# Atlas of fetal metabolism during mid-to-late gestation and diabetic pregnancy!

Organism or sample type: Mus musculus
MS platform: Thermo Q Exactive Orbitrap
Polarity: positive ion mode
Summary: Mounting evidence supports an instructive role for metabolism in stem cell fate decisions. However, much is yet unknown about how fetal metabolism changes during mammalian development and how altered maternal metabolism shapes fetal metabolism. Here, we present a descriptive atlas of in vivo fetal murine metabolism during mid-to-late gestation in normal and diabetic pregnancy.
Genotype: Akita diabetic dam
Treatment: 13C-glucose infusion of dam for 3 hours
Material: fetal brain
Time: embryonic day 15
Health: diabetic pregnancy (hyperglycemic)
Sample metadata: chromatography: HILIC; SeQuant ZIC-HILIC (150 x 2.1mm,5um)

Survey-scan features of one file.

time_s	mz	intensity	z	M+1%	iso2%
1024	95.0399	6.0e3	-	-	-
1024	200.2007	4.1e3	-	-	-
1024	268.1897	4.0e3	-	-	-
1027	212.1144	1.2e4	-	-	-
1027	356.0047	5.4e3	-	-	-
1027	143.0700	4.0e3	-	-	-
1031	273.9592	5.1e4	-	-	-
1031	257.1500	1.9e4	-	-	-
1031	171.1373	8.9e3	-	-	-
1031	212.1177	8.8e3	-	-	-
1031	199.9795	6.7e3	-	-	-
1031	222.9650	5.6e3	-	-	-
1031	104.0823	4.4e3	-	-	-
1031	360.9012	4.3e3	-	-	-
1035	212.1759	7.5e4	-	-	-
1035	374.9022	2.7e4	-	-	-
1035	418.8918	2.4e4	-	-	-
1035	199.9955	1.2e4	-	-	-
1035	168.0434	7.5e3	-	-	-
1035	245.0193	5.2e3	-	-	-
1035	268.1031	4.6e3	-	-	-
1035	169.0856	4.1e3	-	-	-
1035	161.0498	4.0e3	-	-	-
1038	215.9729	7.6e3	-	-	-
1038	222.9458	7.0e3	-	-	-
1038	167.0465	5.7e3	-	-	-
1038	178.9026	5.0e3	-	-	-
1038	299.9555	4.4e3	-	-	-
1042	219.9823	3.3e4	-	-	-
1042	195.9824	2.8e4	-	-	-
1042	136.9496	1.5e4	-	-	-
1042	138.0703	5.2e3	-	-	-
1042	240.9179	5.0e3	-	-	-
1042	288.1947	3.9e3	-	-	-
1045	212.1279	4.5e4	1	9	-
1045	178.9683	9.2e3	-	-	-
1045	437.8978	7.3e3	-	-	-
1045	118.1003	6.6e3	-	-	-
1045	419.8912	5.6e3	-	-	-
1045	462.8813	4.9e3	-	-	-
1045	282.9242	3.9e3	-	-	-
1045	354.0346	3.9e3	-	-	-
1048	438.8389	8.1e3	-	-	-
1048	261.9452	6.5e3	-	-	-
1052	359.9210	8.9e3	-	-	-
1052	536.8617	7.2e3	-	-	-
1052	161.9984	5.4e3	-	-	-
1052	340.0279	4.9e3	-	-	-
1052	189.1228	4.6e3	-	-	-
1052	188.9573	4.1e3	-	-	-
1052	135.0802	3.9e3	-	-	-
1055	162.9287	3.2e4	-	-	-
1055	296.9251	2.9e4	-	-	-
1055	422.8633	1.5e4	-	-	-
1055	126.0525	1.4e4	-	-	-
1055	187.9444	9.5e3	-	-	-
1055	196.9665	9.3e3	-	-	-
1055	198.9613	7.1e3	-	-	-
1055	321.9119	5.0e3	-	-	-
1055	115.0755	5.0e3	-	-	-
1055	100.0395	4.5e3	-	-	-
1055	144.1380	4.4e3	-	-	-
1055	462.1446	4.1e3	-	-	-
1055	239.1483	4.0e3	-	-	-
1058	212.0114	5.9e4	1	8	-
1058	203.9554	2.8e4	-	-	-
1058	212.1727	2.5e4	-	-	-
1058	340.9146	2.3e4	-	-	-
1058	384.9041	1.0e4	-	-	-
1058	218.8949	8.1e3	-	-	-
1058	264.9328	6.3e3	-	-	-
1058	244.9019	4.5e3	-	-	-
1058	258.9279	4.2e3	-	-	-
1062	120.9722	4.4e4	1	14	15
1062	458.8844	6.8e3	-	-	-
1062	522.8215	5.9e3	-	-	-
1062	278.9271	5.0e3	-	-	-
1062	188.0266	4.4e3	-	-	-
1065	212.1299	4.3e4	-	-	-
1065	164.9297	3.2e4	-	-	-
1065	262.9374	1.2e4	-	-	-
1065	260.9113	6.0e3	-	-	-
1065	266.9139	5.5e3	-	-	-
1065	284.8663	5.0e3	-	-	-
1069	186.9436	8.9e4	-	-	-
1069	202.9212	6.8e4	-	-	-
1069	256.0582	3.6e4	-	-	-
1069	218.9481	2.7e4	-	-	-
1069	406.8863	1.7e4	-	-	-
1069	257.1519	1.7e4	-	-	-
1069	166.9746	1.2e4	-	-	-
1069	188.9411	1.1e4	-	-	-
1069	528.8278	7.2e3	-	-	-
1069	462.8563	6.7e3	-	-	-
1073	212.0618	4.3e4	-	-	-
1073	362.8965	1.9e4	-	-	-
1073	186.9115	1.4e4	-	-	-
1073	340.0402	1.2e4	-	-	-
1073	524.8557	9.5e3	-	-	-
1073	306.9275	8.3e3	-	-	-
1073	298.9210	6.6e3	-	-	-
1073	384.8786	6.6e3	-	-	-
1073	608.8386	6.1e3	-	-	-
1073	118.0728	6.1e3	-	-	-
1073	122.0600	5.7e3	-	-	-
1073	146.9253	5.3e3	-	-	-
1073	157.0856	5.1e3	-	-	-
1076	226.9358	6.4e4	1	11	13
1076	268.8925	4.3e4	-	-	-
1076	296.0505	1.3e4	-	-	-
1076	362.0220	1.3e4	-	-	-
1076	226.9037	1.3e4	-	-	-
1076	328.9090	1.1e4	-	-	-
1076	284.9193	9.7e3	-	-	-
1076	306.9013	7.7e3	-	-	-
1076	490.8688	7.1e3	-	-	-
1076	204.9223	7.0e3	-	-	-
1076	450.8496	6.8e3	-	-	-
1076	280.9105	6.1e3	-	-	-
1076	294.9219	5.6e3	-	-	-
1076	246.9224	4.8e3	-	-	-
1079	292.9073	4.8e4	1	12	12
1079	484.8938	4.5e4	-	-	-
1079	212.1269	4.2e4	-	-	-
1079	206.9429	3.7e4	-	-	-
1079	358.8787	2.9e4	-	-	-
1079	180.9635	2.5e4	-	-	-
1079	398.8714	2.4e4	-	-	-
1079	308.8849	2.3e4	-	-	-
1079	250.9323	2.3e4	-	-	-
1079	464.8430	2.1e4	-	-	-
1079	374.8559	1.5e4	-	-	-
1079	414.8483	1.1e4	-	-	-
1079	212.1386	9.6e3	-	-	-
1079	266.8961	9.3e3	-	-	-
1079	402.0142	9.1e3	-	-	-
1079	424.0221	8.4e3	-	-	-
1079	139.0291	7.1e3	-	-	-
1079	396.8735	6.8e3	-	-	-
1079	596.8324	6.1e3	-	-	-
1083	158.1648	1.5e5	1	9	-
1083	212.1786	4.3e4	-	-	-
1083	312.9062	2.2e4	-	-	-
1083	356.8960	1.8e4	-	-	-
1083	286.9273	1.4e4	-	-	-
1083	530.8131	1.3e4	1	39	-
1083	636.7771	9.6e3	-	-	-
1083	570.8071	8.8e3	-	-	-
1083	440.8754	8.7e3	-	-	-
1083	546.7903	7.5e3	-	-	-
1083	484.8412	7.1e3	-	-	-
1083	268.1030	4.5e3	-	-	-
1086	212.0135	5.2e4	-	-	-
1086	378.8777	1.7e4	-	-	-
1086	444.8494	1.1e4	-	-	-
1086	506.8494	7.4e3	-	-	-
1086	168.9696	6.7e3	-	-	-
1086	678.7862	5.2e3	-	-	-
1086	418.8701	4.6e3	-	-	-
1090	402.8810	1.0e5	1	5	-
1090	486.8632	8.1e4	1	6	-
1090	72.0813	6.1e4	-	-	-
1090	579.8636	2.4e4	-	-	-
1090	537.8724	8.8e3	-	-	-
1090	664.3472	8.8e3	-	-	-
1090	720.7733	8.3e3	-	-	-
1090	517.8635	8.2e3	-	-	-
1090	622.3554	7.4e3	-	-	-
1090	581.8355	7.3e3	-	-	-
1090	150.0758	6.1e3	-	-	-
1090	190.1435	5.6e3	-	-	-
1090	219.0983	5.5e3	-	-	-
1090	335.1566	5.5e3	-	-	-
1090	590.8313	5.4e3	-	-	-
1090	447.3453	5.0e3	-	-	-
1093	318.8989	2.5e5	1	4	2
1093	380.8990	1.6e5	1	5	-
1093	526.8815	1.4e5	1	8	4
1093	340.8807	1.2e5	-	-	-
1093	632.8453	1.1e5	1	9	-
1093	716.8272	9.9e4	1	12	-
1093	548.8633	9.8e4	1	10	-
1093	800.8095	8.6e4	1	12	-
1093	464.8812	6.8e4	-	-	-
1093	884.7917	6.7e4	1	15	-
1093	424.8630	6.7e4	-	-	-
1093	570.8451	6.7e4	-	-	-
1093	380.8733	6.2e4	-	-	-
1093	446.8447	5.7e4	-	-	-
1093	654.8272	5.6e4	-	-	-
1093	674.8362	5.3e4	-	-	-
1093	694.8454	5.2e4	-	-	-
1093	758.8183	4.8e4	1	16	-
1093	142.0052	4.3e4	-	-	-
1093	705.8364	4.2e4	-	-	-
1093	663.8454	4.1e4	-	-	-
1093	968.7745	3.8e4	-	-	-
1093	621.8545	3.8e4	-	-	-
1093	442.8993	3.7e4	-	-	-
1093	738.8091	3.6e4	-	-	-
